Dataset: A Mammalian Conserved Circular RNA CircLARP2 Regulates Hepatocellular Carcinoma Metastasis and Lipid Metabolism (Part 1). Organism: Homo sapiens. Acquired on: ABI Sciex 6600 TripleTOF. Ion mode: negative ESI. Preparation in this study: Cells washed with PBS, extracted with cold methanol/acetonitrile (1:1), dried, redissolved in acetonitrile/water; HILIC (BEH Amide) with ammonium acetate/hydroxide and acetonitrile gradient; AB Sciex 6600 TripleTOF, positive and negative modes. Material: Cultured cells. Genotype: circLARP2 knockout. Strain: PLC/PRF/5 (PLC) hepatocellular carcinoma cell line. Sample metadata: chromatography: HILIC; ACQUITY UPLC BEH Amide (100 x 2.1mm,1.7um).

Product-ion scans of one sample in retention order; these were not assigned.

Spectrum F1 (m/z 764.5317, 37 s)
strong (>30%): 303.2295 690.5173 728.5451
medium (5-30%): 61.9850 140.0132 227.1961 253.2196 255.2314 267.2287 267.2493 281.2448 283.2609 301.2118 329.2563 478.2787 687.5371 691.5146 729.5429

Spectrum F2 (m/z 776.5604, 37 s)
strong (>30%): 327.2400 700.5153 700.5376 702.5361 764.5042 774.5490
medium (5-30%): 61.9850 253.2084 283.2443 327.2222 328.2346 329.2537 690.4952 690.5137 690.5358 703.4974 703.5272 774.4981

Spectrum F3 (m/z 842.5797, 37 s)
strong (>30%): 82.9548 768.5500 776.5603
medium (5-30%): 61.9883 84.9491 110.9568 110.9716 253.2196 281.2448 327.2298 327.2451 357.2596 702.4952 702.5473 769.5515 776.4977 776.5212 842.5818

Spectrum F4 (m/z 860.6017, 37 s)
strong (>30%): 129.0551 860.6031
medium (5-30%): 716.5042 716.5268 768.5618 842.4840 842.5207 842.5778
weak (<5%): 61.9861 279.2384 702.5287 768.5033 769.5554 775.5660 776.5447 776.5838 842.4962

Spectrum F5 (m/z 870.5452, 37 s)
strong (>30%): 84.9478 110.9746 129.0551 796.5555 860.5908 870.5454
medium (5-30%): 61.9850 79.9532 110.9553 112.9849 688.5212 716.5193 768.5150 768.5423 796.6030 796.6586 842.4758 861.5680

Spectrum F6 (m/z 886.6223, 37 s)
strong (>30%): 129.0551 886.6177
medium (5-30%): 61.9916 110.9568 714.5009 716.4967 742.5269 796.5594 796.5872 860.5331 860.5908 860.6279 870.5536 870.6035

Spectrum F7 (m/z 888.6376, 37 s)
strong (>30%): 129.0535
medium (5-30%): 716.5117 744.5614 886.5884 886.6261

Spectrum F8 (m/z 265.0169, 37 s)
strong (>30%): 61.9895 68.9975 79.9596 96.9605 129.0537 180.0313
medium (5-30%): 112.9865 116.0736 171.0439
weak (<5%): 41.9987 72.0810 80.9591 145.0255 205.1577

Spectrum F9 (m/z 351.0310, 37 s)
strong (>30%): 351.0301
medium (5-30%): 61.9873 96.9591 96.9674 129.0617 287.0695
weak (<5%): 59.0168 68.9940 79.9558 110.9732 112.9865 116.0706 171.0311 180.0313 211.0358 237.0521 271.2291 287.0910

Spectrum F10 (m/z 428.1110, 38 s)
strong (>30%): 61.9873
medium (5-30%): 169.0961
weak (<5%): 287.1434

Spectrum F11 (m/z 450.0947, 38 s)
strong (>30%): 61.9906 287.1410
medium (5-30%): 82.9524 114.0419 117.9508 117.9660 149.0585 152.9955 158.0261 169.0997 174.0525 199.0135 215.0824 243.0060 255.1128 256.1102 259.0441 288.1419

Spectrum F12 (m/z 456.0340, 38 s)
strong (>30%): 371.0660
medium (5-30%): 114.0359 117.9630 156.9980 255.1105 277.0219 287.1338 353.0337 355.0431 355.0643 372.0654

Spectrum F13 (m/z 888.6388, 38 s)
strong (>30%): 129.0537 687.5490 888.6323
medium (5-30%): 688.5109 688.5367 716.5163 744.5469 761.5242 762.5132
weak (<5%): 685.5314 688.4814

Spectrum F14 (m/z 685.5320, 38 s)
strong (>30%): 59.0147 168.0471 253.2131
medium (5-30%): 146.9661 253.2265 255.1128 683.3809

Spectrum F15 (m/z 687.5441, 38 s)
strong (>30%): 687.5453
weak (<5%): 78.9613 168.0489 253.2176 255.2385 685.3695 685.5461

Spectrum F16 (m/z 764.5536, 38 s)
strong (>30%): 61.9884 687.5416 764.5478
medium (5-30%): 688.5441 690.5218

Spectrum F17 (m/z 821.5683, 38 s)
strong (>30%): 61.9884 764.5516 821.5634
medium (5-30%): 687.5232 744.5469

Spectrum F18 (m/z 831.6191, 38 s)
strong (>30%): 129.0569 687.5342 821.5553 831.6184
medium (5-30%): 61.9862 744.5431 744.5699 764.5516
weak (<5%): 281.2475 659.5185 688.5073 688.5404 747.5635 757.5626 757.5858 758.5762 771.5923 822.5342

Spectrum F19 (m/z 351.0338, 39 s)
strong (>30%): 283.2634 351.0299
medium (5-30%): 287.0694
weak (<5%): 285.0612

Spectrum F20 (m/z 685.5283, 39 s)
strong (>30%): 685.5275
weak (<5%): 59.0157 61.9861 78.9563 168.0379 168.0470 351.0273 351.0457

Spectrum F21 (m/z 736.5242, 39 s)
strong (>30%): 61.9872 659.5074 716.5123 736.5206
medium (5-30%): 227.2026 253.2197 255.2271 281.2474 660.5290 662.4697 685.5311 686.5358 687.5377 717.5056 717.5281 717.5620
weak (<5%): 45.9951 301.2193

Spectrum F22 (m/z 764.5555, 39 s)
strong (>30%): 61.9883 687.5377 764.5513
medium (5-30%): 281.2427 690.4957 744.5620
weak (<5%): 255.2339 303.2346

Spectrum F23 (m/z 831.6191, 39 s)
strong (>30%): 129.0536 687.5413 716.5236 764.5436 831.6302
medium (5-30%): 61.9895 255.2384 327.2250 688.5475 746.5302 757.5739 790.5198 790.5395 790.5711 790.5988
weak (<5%): 253.2130 717.5093 757.5236

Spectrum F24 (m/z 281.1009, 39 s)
strong (>30%): 129.0600
medium (5-30%): 61.9917 79.9546 79.9634 96.9618 110.9702 116.0705 151.0430 196.0118 241.0821

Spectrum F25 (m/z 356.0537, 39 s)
strong (>30%): 353.0494
medium (5-30%): 61.9895 93.0355 195.0452 273.0904

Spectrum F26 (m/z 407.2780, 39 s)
strong (>30%): 129.0552
medium (5-30%): 59.0114 61.9872 68.9940 82.9511 110.9850 112.9864 167.0085 236.0967 236.1162 255.2339 271.0601 353.0415 353.0600 373.8427 375.0091 375.2459 407.2802

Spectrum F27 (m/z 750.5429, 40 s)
strong (>30%): 61.9872 673.5317 746.4956 746.5187 750.5475
medium (5-30%): 282.2498 283.2374 303.2199 327.2377 353.0442 375.0227 659.5182 673.4879 676.5179 742.5466 743.5501 746.5878 747.1023

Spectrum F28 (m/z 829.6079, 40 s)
strong (>30%): 744.5466
medium (5-30%): 129.0552 281.2498 685.4870 685.5164 685.5422 686.5138 745.5477 756.5609 759.5050 818.4688 818.5572 818.5934 818.6376 819.5424 829.6095

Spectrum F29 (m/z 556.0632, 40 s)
strong (>30%): 353.0440
medium (5-30%): 371.0738
weak (<5%): 352.0388 354.0479 393.9691

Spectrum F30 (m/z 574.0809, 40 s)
strong (>30%): 371.0602
medium (5-30%): 353.0413
weak (<5%): 372.0461

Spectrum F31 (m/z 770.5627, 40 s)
strong (>30%): 281.2473 371.0575 770.5694
medium (5-30%): 281.2379

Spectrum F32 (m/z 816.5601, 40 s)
strong (>30%): 742.5347 770.5694
medium (5-30%): 110.9568 279.2291 281.2379 371.0386 742.5806 743.5114 770.5070 770.6162 771.5292 771.5643

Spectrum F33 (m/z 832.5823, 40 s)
strong (>30%): 129.0551 742.5270 742.5424 770.5850 832.5905
medium (5-30%): 61.9905 130.0612 253.2107 279.2197 309.2737 327.2274 687.5336 688.5103 688.5472 742.5768 758.5910 770.5577 816.5519

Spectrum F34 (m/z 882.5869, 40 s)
strong (>30%): 180.0350 882.5975
medium (5-30%): 371.0656 742.5347 742.5538 742.5768 832.5621 832.6026 832.6067 832.6310 833.5598

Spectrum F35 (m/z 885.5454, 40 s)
strong (>30%): 885.5471
medium (5-30%): 129.0567 180.0331 882.5934 882.6351 883.5245 883.6164
weak (<5%): 182.0295 371.0413 714.5273 882.5182 883.5829 883.6498

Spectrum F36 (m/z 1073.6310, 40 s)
strong (>30%): 371.0630 1073.6273
medium (5-30%): 885.5388 885.5848
weak (<5%): 372.0651 886.5593

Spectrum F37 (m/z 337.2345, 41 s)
strong (>30%): 283.2609
medium (5-30%): 255.2382

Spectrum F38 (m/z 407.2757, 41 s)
strong (>30%): 129.0567 255.2292
medium (5-30%): 61.9872 78.9600 96.9576 110.9820 112.9849 167.0102 239.2354 283.2538 337.1716 337.2000 337.3110

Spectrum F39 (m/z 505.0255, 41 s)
strong (>30%): 371.0602
medium (5-30%): 110.9775 129.0615 255.2337 375.0307
weak (<5%): 61.9927 93.0355 129.0472 227.2004 353.0360 372.0515 375.0089 375.0443 505.0272

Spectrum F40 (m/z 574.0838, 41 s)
strong (>30%): 371.0575
medium (5-30%): 372.0624 561.4827
weak (<5%): 255.2360 283.2491 283.2657

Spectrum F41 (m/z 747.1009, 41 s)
strong (>30%): 353.0466 371.0548
medium (5-30%): 146.9710 327.2197 328.2220 372.0678 533.4570 561.4827 673.5167
weak (<5%): 284.2432 328.2372 354.0374 372.0353 437.2848 562.4987 673.5532

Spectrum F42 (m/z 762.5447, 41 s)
strong (>30%): 61.9883 353.0466 688.5472
medium (5-30%): 327.2375 371.0602 685.5271 687.5557 689.5504 747.0981 747.4899
weak (<5%): 78.9625 253.2084 640.4708 673.5313 686.3293 686.5281

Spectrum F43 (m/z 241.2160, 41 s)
strong (>30%): 68.9928 130.9811 148.9916 157.1230 225.0222
medium (5-30%): 41.9951 59.0125 61.9884 74.9871 76.9688 94.9769 96.9577 98.9561 120.9654 130.9875 136.0137 143.0995 169.0668

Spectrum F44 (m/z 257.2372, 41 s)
strong (>30%): 68.9940 79.9558 80.9667 81.9546 121.0319 131.0390 132.0317 134.0576 144.0440 146.0612 147.0632 172.0101 176.0733 177.0742 185.1539 238.2131

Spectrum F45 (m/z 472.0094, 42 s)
strong (>30%): 371.0632
medium (5-30%): 372.0546

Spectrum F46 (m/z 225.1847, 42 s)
strong (>30%): 59.0104 68.9928 69.0010 96.9646 111.0383 112.9835 125.0624 143.1112 150.9998 208.9751

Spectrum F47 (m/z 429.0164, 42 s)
strong (>30%): 371.0524
medium (5-30%): 271.0671 372.0627 375.0283 410.2319
weak (<5%): 272.0906

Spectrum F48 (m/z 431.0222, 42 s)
strong (>30%): 371.0578
medium (5-30%): 59.0114 61.9906 129.0553 156.9980 272.0836 283.2541 297.0443 325.1619 371.0280 372.0573 373.0445 373.0798 375.0255 401.8370 411.2799 429.1897 429.3003

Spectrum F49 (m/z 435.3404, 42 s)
strong (>30%): 129.0537 157.1230 255.2272
medium (5-30%): 61.9895 256.2294 265.1496 283.2541 307.2657 351.0222 371.0578 373.0580 375.0310 375.0528 376.0167 376.0439 417.3433 435.3392

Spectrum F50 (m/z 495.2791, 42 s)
strong (>30%): 96.9577 129.0569 157.1212 255.2295 353.0390 371.0470 375.0283 410.2263 435.2542 435.2923 435.3128 435.3333

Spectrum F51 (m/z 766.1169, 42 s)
strong (>30%): 255.2362 371.0605 372.0600
medium (5-30%): 61.9862 256.2384 283.2588 283.2777 303.2298 305.2567 373.0553 495.2829 689.5695 716.5125
weak (<5%): 227.1964 353.0443 480.3187 614.4478 714.4904

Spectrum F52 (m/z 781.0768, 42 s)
strong (>30%): 371.0605
medium (5-30%): 372.0410 372.0600 716.5125 766.0948 766.5421 781.0825
weak (<5%): 61.9873 253.2109 303.2249 716.5350 731.5565 763.2350

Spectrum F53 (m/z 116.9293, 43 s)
strong (>30%): 99.9285

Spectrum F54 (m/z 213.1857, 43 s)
strong (>30%): 61.9862 72.9929 79.9646 85.0295 93.0369 96.9591 108.0179 129.0616 156.9909 169.0558

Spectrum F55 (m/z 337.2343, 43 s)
strong (>30%): 255.2295
medium (5-30%): 59.0158 96.9549 96.9674 157.1247 227.2048

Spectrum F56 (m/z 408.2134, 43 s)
strong (>30%): 129.0569 390.9963 408.2195
medium (5-30%): 59.0114 61.9839 79.9609 96.9508 96.9604 109.0206 112.9865 130.0549 180.0351 195.0354 197.0658 255.2205 256.0225 305.2076

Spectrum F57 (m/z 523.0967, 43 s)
strong (>30%): 371.0578
medium (5-30%): 353.0495 375.0174 375.0337 393.0384 408.2223

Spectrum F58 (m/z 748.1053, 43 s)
strong (>30%): 353.0522 354.0535 371.0551 748.1130
medium (5-30%): 146.9660 251.1958 283.2375 303.2298 327.2098 327.2276 327.2454 328.2299 329.2362 355.0748 356.0446 372.0573 375.0228 674.5314

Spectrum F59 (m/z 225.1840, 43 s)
strong (>30%): 79.9558
medium (5-30%): 59.0114 68.9963 112.9880 129.0537 143.1079
weak (<5%): 61.9851 74.9884 80.9629 96.9563 96.9632 119.0429 149.0018

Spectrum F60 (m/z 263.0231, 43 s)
strong (>30%): 150.0293
medium (5-30%): 79.9571 121.0334 165.0550

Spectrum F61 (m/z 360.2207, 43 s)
strong (>30%): 59.0136 61.9862 93.0342 180.0370 205.1576 277.1762 277.1856 360.2220
medium (5-30%): 42.0005 79.9533 79.9584 205.1697 233.1825

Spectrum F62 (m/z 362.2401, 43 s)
strong (>30%): 59.0125 277.0172 360.2220
medium (5-30%): 60.0141 61.9862 79.9533 93.0301 260.0152 277.0055 277.1715 300.1838

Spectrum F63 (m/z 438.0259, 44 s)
strong (>30%): 353.0469
medium (5-30%): 375.0392 388.2505
weak (<5%): 354.0535

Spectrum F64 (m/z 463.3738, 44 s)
strong (>30%): 157.1247 283.2588 353.0469
medium (5-30%): 59.0136 61.9895 129.0505 255.2295 281.2451 311.1622 354.0482 375.0201 388.2477

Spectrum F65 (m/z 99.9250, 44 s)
strong (>30%): 42.0005

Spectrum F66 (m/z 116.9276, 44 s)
strong (>30%): 99.9257

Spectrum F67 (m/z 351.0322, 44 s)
strong (>30%): 351.0352
medium (5-30%): 96.9576 129.0552 255.2361 287.0647
weak (<5%): 41.9969 61.9872 61.9917 79.9520 94.9782 157.1212 157.1282 171.1394 236.1054 266.1504 269.2033 271.2105 293.1724

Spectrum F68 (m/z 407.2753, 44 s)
strong (>30%): 129.0536
medium (5-30%): 59.0201 61.9850 68.9928 96.9604 110.9835 112.9864 121.9440 132.9924 153.0893 157.1264 167.0139 195.1433 227.2026 255.2226 295.2089 311.2885 375.0363

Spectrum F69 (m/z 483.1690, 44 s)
strong (>30%): 483.1714
medium (5-30%): 403.2097
weak (<5%): 61.9861 61.9917 79.9520 80.9629 119.9429 129.0520 204.9805 255.2294 283.2587 363.1427 371.0577 407.2404 407.2603 408.2079

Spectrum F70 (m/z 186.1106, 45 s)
strong (>30%): 114.0269
medium (5-30%): 42.0033 68.9951 71.0137

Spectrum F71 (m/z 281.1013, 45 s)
strong (>30%): 96.9563 129.0536
medium (5-30%): 59.0157 61.9872 79.9571 93.0369 151.0309 180.0388 185.1462 241.0799 277.1785
weak (<5%): 110.9598 150.9722 151.0395 197.0736 199.1562 199.1760 205.1555

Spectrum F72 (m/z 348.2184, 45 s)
strong (>30%): 59.0147 61.9895 129.0504 129.0616 150.0327 165.0387 165.0513 180.0237 263.0077 263.0305 305.2050 323.2213

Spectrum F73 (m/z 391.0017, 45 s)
strong (>30%): 59.0114 61.0164 61.9895 74.0072 146.9677 192.0445 195.1433 263.0259 348.2082
medium (5-30%): 60.0141 150.0310 157.1282 348.2187

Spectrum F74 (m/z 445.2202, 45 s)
strong (>30%): 59.0125 129.0568 192.0484 220.1461 221.1458 221.1584 236.1075 371.0333 371.0523 372.0761 390.9990
medium (5-30%): 61.9872 223.0242 236.0859 272.1021 277.0100 293.1628 360.2059
